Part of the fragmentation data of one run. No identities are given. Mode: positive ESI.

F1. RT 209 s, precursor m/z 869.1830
472.2611 15
328.1603 15
315.1780 19
300.1255 49
282.1427 19
272.1293 25
263.1036 35
258.1404 15
256.1353 15
241.1385 18
240.1420 15
235.1117 17
229.0884 52
215.1435 17
187.1476 22
159.0973 28
143.1228 20
136.0779 29
130.1074 22
129.1048 70
120.0834 100
110.0717 48

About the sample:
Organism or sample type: Mus musculus
Mass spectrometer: micrOTOF-Q II
Preparation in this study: Heart tissue extracted into aqueous and organic phases; analysed by LC-MS on a micrOTOF-Q II.
Strain: C3H/HeJ
Run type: standard
Data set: Determinants of Chagas disease progression
Keywords: Chagas disease, Trypanosoma cruzi, heart, cardiac, GNPS, mouse
Repository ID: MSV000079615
